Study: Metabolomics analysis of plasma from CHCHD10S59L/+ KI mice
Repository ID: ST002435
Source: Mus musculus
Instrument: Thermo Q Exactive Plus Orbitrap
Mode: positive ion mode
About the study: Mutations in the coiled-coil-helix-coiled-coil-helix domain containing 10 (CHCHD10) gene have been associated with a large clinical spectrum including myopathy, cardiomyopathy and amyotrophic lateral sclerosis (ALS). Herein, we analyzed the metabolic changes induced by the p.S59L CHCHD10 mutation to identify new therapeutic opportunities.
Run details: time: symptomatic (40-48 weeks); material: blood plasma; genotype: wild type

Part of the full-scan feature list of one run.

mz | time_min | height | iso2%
747.495 | 9.54 | 4.4e5 | -
114.092 | 9.55 | 5.4e5 | -
106.087 | 9.55 | 1.6e6 | -
588.344 | 9.55 | 9.6e5 | -
72.082 | 9.55 | 4.9e5 | -
74.061 | 9.55 | 4.5e5 | -
88.076 | 9.56 | 1.6e6 | -
576.343 | 9.56 | 6.1e5 | -
116.071 | 9.57 | 2.5e6 | -
552.393 | 9.57 | 1.8e6 | -
144.066 | 9.57 | 1.7e6 | -
83.061 | 9.57 | 1.2e6 | -
560.370 | 9.57 | 7.1e5 | -
589.348 | 9.57 | 3.4e5 | -
151.116 | 9.57 | 5.3e5 | -
158.154 | 9.57 | 3.6e5 | -
104.108 | 9.58 | 2.1e6 | -
223.989 | 9.58 | 3.9e5 | -
125.000 | 9.59 | 2.0e6 | -
652.384 | 9.59 | 4.4e5 | -
98.985 | 9.59 | 1.3e6 | -
231.062 | 9.59 | 9.7e5 | -
496.050 | 9.59 | 5.1e5 | -
496.640 | 9.59 | 4.4e5 | -
478.330 | 9.60 | 1.3e6 | -
681.457 | 9.60 | 3.7e5 | -
114.067 | 9.60 | 1.2e6 | -
566.456 | 9.60 | 5.3e5 | -
217.130 | 9.61 | 4.8e5 | -
669.458 | 9.61 | 4.1e5 | -
571.361 | 9.61 | 2.0e6 | -
624.389 | 9.62 | 3.4e5 | -
649.393 | 9.62 | 3.3e5 | -
114.067 | 9.62 | 2.3e6 | -
154.059 | 9.62 | 1.1e6 | -
133.074 | 9.63 | 1.9e6 | -
566.323 | 9.63 | 1.9e6 | -
104.107 | 9.63 | 1.7e6 | -
136.048 | 9.63 | 8.1e5 | -
679.442 | 9.63 | 5.0e5 | -
